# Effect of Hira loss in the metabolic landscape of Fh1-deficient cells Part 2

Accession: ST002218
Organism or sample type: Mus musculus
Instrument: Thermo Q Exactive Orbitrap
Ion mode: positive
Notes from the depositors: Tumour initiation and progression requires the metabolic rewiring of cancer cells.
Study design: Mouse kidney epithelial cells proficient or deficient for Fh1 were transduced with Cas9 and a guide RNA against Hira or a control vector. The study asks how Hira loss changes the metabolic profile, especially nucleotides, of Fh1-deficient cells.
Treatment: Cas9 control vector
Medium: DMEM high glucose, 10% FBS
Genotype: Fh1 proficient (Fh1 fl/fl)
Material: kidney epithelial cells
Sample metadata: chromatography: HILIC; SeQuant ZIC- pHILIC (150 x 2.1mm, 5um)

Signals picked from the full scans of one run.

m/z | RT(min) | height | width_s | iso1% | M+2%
793.646 | 13.81 | 1.2e5 | 20 | - | -
369.249 | 13.83 | 9.7e5 | 14 | 28 | -
444.031 | 13.83 | 7.0e5 | 19 | 12 | -
262.050 | 13.83 | 1.5e5 | 78 | - | -
606.084 | 13.85 | 2.1e5 | 10 | - | -
604.919 | 13.85 | 1.8e5 | 21 | - | -
830.779 | 13.85 | 1.3e5 | 16 | - | -
621.569 | 13.85 | 1.2e5 | 6 | - | -
179.128 | 13.89 | 5.8e5 | 14 | 19 | -
618.323 | 13.89 | 1.4e5 | 19 | - | -
831.281 | 13.91 | 1.4e5 | 8 | - | -
202.647 | 14.00 | 1.2e5 | 13 | - | -
779.882 | 14.04 | 1.8e5 | 14 | - | -
212.011 | 14.06 | 1.4e5 | 27 | - | -
372.035 | 14.06 | 1.4e5 | 10 | - | -
243.158 | 14.10 | 5.8e5 | 14 | 20 | -
505.975 | 14.10 | 4.5e5 | 22 | - | -
212.127 | 14.12 | 1.8e5 | 14 | - | -
793.541 | 14.12 | 1.2e5 | 11 | - | -
137.064 | 14.15 | 3.3e5 | 14 | - | -
424.102 | 14.15 | 1.7e5 | 8 | - | -
835.413 | 14.15 | 1.5e5 | 15 | - | -
835.257 | 14.15 | 1.4e5 | 23 | - | -
174.124 | 14.15 | 1.4e5 | 14 | - | -
831.195 | 14.17 | 1.7e5 | 20 | - | -
137.027 | 14.17 | 1.6e5 | 9 | - | -
137.089 | 14.17 | 1.4e5 | 9 | - | -
275.258 | 14.19 | 1.2e5 | 280 | - | -
138.068 | 14.21 | 6.2e5 | 11 | - | -
714.559 | 14.21 | 4.1e5 | 5 | - | -
831.028 | 14.21 | 2.3e5 | 10 | - | -
94.065 | 14.21 | 1.3e5 | 27 | - | -
98.984 | 14.23 | 7.4e5 | 24 | - | -
137.078 | 14.25 | 2.5e5 | 18 | - | -
830.945 | 14.25 | 1.3e5 | 15 | - | -
180.159 | 14.25 | 1.2e5 | 161 | - | -
114.066 | 14.27 | 1.2e6 | 18 | - | -
148.060 | 14.27 | 4.4e5 | 8 | - | -
172.133 | 14.27 | 1.2e5 | 329 | - | -
709.791 | 14.31 | 1.7e5 | 20 | - | -
212.127 | 14.34 | 1.6e5 | 10 | - | -
250.038 | 14.36 | 1.8e5 | 11 | - | -
98.984 | 14.38 | 6.0e5 | 5 | - | -
603.023 | 14.40 | 6.8e5 | 9 | 14 | -
116.071 | 14.40 | 6.8e5 | 23 | - | -
405.009 | 14.40 | 6.0e5 | 10 | - | -
422.036 | 14.40 | 2.7e5 | 10 | - | -
581.041 | 14.40 | 2.6e5 | 9 | - | -
115.087 | 14.40 | 1.7e5 | 16 | - | -
133.097 | 14.42 | 9.5e5 | 16 | 8 | -
186.124 | 14.42 | 2.5e5 | 18 | - | -
625.005 | 14.42 | 1.9e5 | 10 | - | -
255.097 | 14.44 | 5.4e5 | 15 | 14 | -
189.135 | 14.44 | 1.5e5 | 15 | - | -
144.102 | 14.48 | 6.8e5 | 14 | - | -
258.110 | 14.50 | 7.6e5 | 5 | - | -
372.216 | 14.50 | 2.1e5 | 14 | - | -
162.076 | 14.50 | 1.5e5 | 113 | - | -
104.107 | 14.50 | 1.3e5 | 18 | - | -
98.984 | 14.61 | 6.7e5 | 17 | - | -
205.144 | 14.61 | 2.8e5 | 385 | - | -
212.012 | 14.61 | 1.3e5 | 29 | - | -
212.064 | 14.63 | 1.4e5 | 42 | - | -
132.077 | 14.65 | 1.0e6 | 6 | - | -
258.110 | 14.65 | 4.1e5 | 6 | - | -
342.202 | 14.65 | 2.0e5 | 93 | - | -
831.027 | 14.65 | 1.8e5 | 6 | - | -
73.065 | 14.67 | 1.2e5 | 106 | - | -
432.257 | 14.72 | 1.5e5 | 14 | - | -
506.296 | 14.72 | 1.2e5 | 131 | - | -
523.998 | 14.74 | 6.7e5 | 37 | - | -
216.632 | 14.74 | 5.9e5 | 14 | 18 | -
545.981 | 14.74 | 1.5e5 | 31 | - | -
709.934 | 14.74 | 1.4e5 | 11 | - | -
710.077 | 14.76 | 1.9e5 | 10 | - | -
258.110 | 14.84 | 2.6e5 | 5 | - | -
132.077 | 14.87 | 4.5e5 | 6 | - | -
425.214 | 14.87 | 1.4e5 | 50 | - | -
142.948 | 14.95 | 5.1e5 | 78 | - | -
262.907 | 14.95 | 2.6e5 | 66 | - | -
212.125 | 14.97 | 1.1e5 | 15 | - | -
218.984 | 14.97 | 1.1e5 | 71 | - | -
714.641 | 14.99 | 1.4e5 | 24 | - | -
261.121 | 15.01 | 1.3e5 | 48 | - | -
164.930 | 15.04 | 1.9e5 | 45 | - | -
830.778 | 15.12 | 1.4e5 | 14 | - | -
831.027 | 15.12 | 1.4e5 | 5 | - | -
315.158 | 15.14 | 7.6e5 | 79 | 14 | -
325.161 | 15.14 | 2.4e5 | 17 | - | -
212.111 | 15.14 | 1.2e5 | 8 | - | -
98.984 | 15.18 | 7.9e5 | 19 | - | -
143.040 | 15.21 | 1.2e5 | 63 | - | -
191.077 | 15.23 | 4.5e5 | 15 | - | -
289.053 | 15.23 | 3.6e5 | 18 | - | -
830.944 | 15.23 | 2.2e5 | 10 | - | -
425.178 | 15.23 | 1.8e5 | 15 | - | -
224.128 | 15.23 | 1.5e5 | 8 | - | -
191.102 | 15.23 | 1.4e5 | 13 | - | -
230.635 | 15.23 | 1.4e5 | 13 | - | -
212.087 | 15.25 | 5.9e5 | 27 | - | -
